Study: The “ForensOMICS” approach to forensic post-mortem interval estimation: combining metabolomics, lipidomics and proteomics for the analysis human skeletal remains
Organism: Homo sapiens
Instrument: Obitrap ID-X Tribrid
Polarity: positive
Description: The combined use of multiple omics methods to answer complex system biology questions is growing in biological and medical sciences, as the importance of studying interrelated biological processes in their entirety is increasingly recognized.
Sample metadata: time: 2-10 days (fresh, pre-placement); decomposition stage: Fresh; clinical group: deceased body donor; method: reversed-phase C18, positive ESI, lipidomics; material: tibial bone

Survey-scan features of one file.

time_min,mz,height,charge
10.61,805.6759,5.5e5,-
10.61,523.3372,5.3e5,-
10.62,627.1036,6.3e5,-
10.63,628.4651,6.4e5,-
10.63,582.0388,5.8e5,-
10.63,864.0398,5.7e5,-
10.64,664.6618,8.2e5,-
10.65,816.7078,7.8e5,1
10.65,823.0766,7.3e5,-
10.65,1011.6927,5.7e5,-
10.65,804.6733,5.3e5,-
10.66,986.8391,5.5e5,-
10.66,947.8077,5.5e5,-
10.67,652.6614,7.7e5,-
10.67,852.7658,6.7e5,1
10.67,879.7855,1.5e6,-
10.67,665.7979,8.4e5,-
10.68,572.9350,5.5e5,-
10.69,513.4205,7.5e5,-
10.69,932.8325,6.1e5,-
10.70,814.6936,1.5e6,1
10.70,596.7138,6.7e5,-
10.70,1098.8020,5.5e5,-
10.72,929.7220,7.5e5,1
10.73,887.7328,1.6e6,-
10.73,950.8395,1.2e6,-
10.73,664.6621,5.6e5,-
10.74,582.0381,5.7e5,-
10.74,419.3174,5.4e5,-
10.76,908.6869,5.7e5,-
10.76,504.7033,5.4e5,-
10.77,941.7721,1.2e6,-
10.77,564.0735,5.3e5,-
10.79,724.6466,2.4e6,1
10.79,902.6300,1.4e6,-
10.79,930.8130,1.1e6,-
10.79,752.6753,7.6e5,-
10.79,896.8179,6.8e5,-
10.79,750.6624,1.5e6,1
10.79,965.8520,1.2e6,-
10.79,383.3324,6.1e5,-
10.79,577.5207,5.8e5,-
10.80,850.7508,1.2e6,1
10.80,939.8328,9.0e5,-
10.80,989.8586,5.4e5,-
10.82,919.7359,2.4e6,1
10.82,876.7669,1.7e6,1
10.82,902.7823,1.1e6,-
10.82,854.7453,1.0e6,-
10.83,909.6244,8.3e5,-
10.83,969.8283,5.8e5,1
10.84,525.0445,5.4e5,-
10.85,1128.3176,1.0e6,-
10.85,951.8436,9.8e5,-
10.85,885.5516,5.5e5,-
10.86,1129.3181,1.3e6,1
10.86,868.7600,9.3e5,-
10.86,705.5150,6.8e5,-
10.86,469.8642,6.1e5,-
10.87,596.3800,5.9e5,-
10.88,569.0705,9.4e5,-
10.88,988.8554,8.6e5,-
10.88,369.3533,5.4e5,-
10.89,601.5208,1.4e6,1
10.89,551.5051,8.3e5,-
10.89,931.8157,6.6e5,-
10.90,868.7894,1.1e6,-
10.90,885.7846,9.7e5,-
10.90,845.0898,5.7e5,-
10.91,874.7873,1.3e6,1
10.91,900.8046,8.4e5,-
10.91,776.4898,5.7e5,-
10.91,658.4777,5.6e5,-
10.91,642.4472,5.4e5,-
10.92,859.7673,9.8e5,-
10.93,742.6836,7.1e5,-
10.93,493.9867,5.7e5,-
10.94,972.8593,7.1e5,1
10.94,627.1036,5.7e5,-
10.95,901.8071,5.6e5,-
10.96,717.6024,1.0e6,1
10.96,671.1303,5.8e5,-
10.97,874.7576,9.7e5,-
10.97,842.7452,8.9e5,1
10.98,896.7924,2.3e6,-
10.98,857.7072,9.5e5,-
10.99,873.7158,7.6e5,-
11.01,856.7041,1.7e6,-
11.01,895.7806,1.3e6,-
11.01,894.7726,1.2e6,-
11.01,897.7968,1.1e6,-
11.01,900.7743,1.1e6,-
11.01,642.1138,7.8e5,-
11.01,613.0972,6.2e5,-
11.01,661.4894,5.6e5,-
11.01,727.5290,5.5e5,-
11.02,843.7069,1.1e6,-
11.02,910.7489,9.2e5,1
11.02,578.7489,6.0e5,-
11.02,968.6698,5.4e5,-
11.03,493.9866,7.2e5,-
11.03,864.0395,6.6e5,-
11.03,478.9766,6.2e5,-
11.03,596.7140,6.0e5,-
11.05,796.6525,1.6e6,1
11.05,908.7363,1.0e6,1
11.06,907.8168,9.5e5,-
11.06,949.8277,7.6e5,-
11.09,822.6681,1.3e6,-
11.09,948.8223,9.8e5,-
11.09,970.8434,6.6e5,1
11.09,612.5059,6.5e5,-
11.09,539.7198,6.2e5,-
11.09,903.1316,6.1e5,-
11.09,580.9324,5.6e5,-
11.10,823.0766,6.1e5,-
11.11,821.6648,2.3e6,-
11.11,599.3814,8.3e5,-
11.11,493.6523,8.2e5,-
11.11,911.7121,8.1e5,-
11.12,469.8643,7.4e5,-
11.14,847.6796,1.2e6,1
11.14,933.8321,7.5e5,-
11.15,942.7824,1.0e6,-
11.15,974.8386,7.1e5,-
11.15,990.8702,6.5e5,-
11.15,882.7756,5.9e5,-
11.15,688.4368,5.7e5,-
11.16,622.1064,1.6e6,-
11.16,915.7659,1.2e6,-
11.16,680.8078,1.1e6,-
11.16,976.8546,1.0e6,1
11.16,519.7131,8.6e5,-
11.16,598.4209,7.7e5,-
11.16,479.3112,7.1e5,-
11.18,975.8427,5.9e5,-
11.18,1002.8711,5.9e5,-
11.20,367.3376,7.3e5,-
11.22,752.6776,2.2e6,1
11.23,941.7800,2.0e6,-
11.23,780.7064,1.3e6,1
11.23,572.9349,7.8e5,-
11.23,873.6951,7.1e5,-
11.24,611.0552,6.1e5,3
11.25,806.7230,1.3e6,1
11.26,878.7817,1.3e6,1
11.26,932.8281,1.1e6,-
11.26,583.7459,8.4e5,-
11.26,627.1035,6.7e5,-
11.26,683.5021,6.4e5,-
11.27,894.7556,1.8e6,-
11.27,534.3885,1.4e6,-
11.27,710.6460,1.3e6,1
11.27,906.8121,1.2e6,-
11.27,552.3534,1.1e6,-
11.27,923.8459,8.2e5,-
11.27,665.7985,8.2e5,-
11.27,504.3688,7.0e5,-
11.27,727.5284,5.5e5,-
11.27,695.4831,5.5e5,-
11.28,904.7980,1.2e6,-
11.28,564.0735,7.4e5,-
11.28,495.0252,5.7e5,-
11.30,804.7089,2.2e6,1
11.30,524.3759,1.3e6,3
11.30,682.6147,9.5e5,-
11.30,830.7245,9.4e5,-
11.30,504.7034,7.6e5,-
11.30,478.9765,6.5e5,-
11.30,681.1423,5.7e5,-
11.31,886.7485,1.9e6,1
11.31,858.7192,1.8e6,1
11.31,832.7393,1.4e6,1
11.31,519.0441,1.4e6,-
11.31,558.4178,1.3e6,-
11.31,537.6780,1.2e6,3
11.31,901.7119,1.0e6,1
11.31,656.7891,6.3e5,-
11.31,903.1317,5.9e5,-
11.31,550.9218,5.6e5,-
11.32,927.7273,8.5e5,1
11.32,831.7276,5.9e5,-
11.33,583.0772,1.3e6,3
11.33,664.4610,6.1e5,-
11.34,534.0538,2.1e6,-
11.35,949.7897,1.3e6,-
11.35,708.5132,1.1e6,1
11.35,483.8799,1.0e6,2
11.35,627.7722,5.7e5,-
11.35,974.8760,5.3e5,-
11.39,948.7874,1.1e6,-
11.39,976.8177,7.4e5,-
11.39,510.0349,7.3e5,3
11.39,906.7753,7.1e5,1
11.40,513.8903,1.8e6,-
11.40,607.0966,1.8e6,-
11.40,519.3785,1.2e6,-
11.40,539.7200,8.4e5,-
11.40,641.7790,7.2e5,3
11.40,695.1491,6.5e5,-
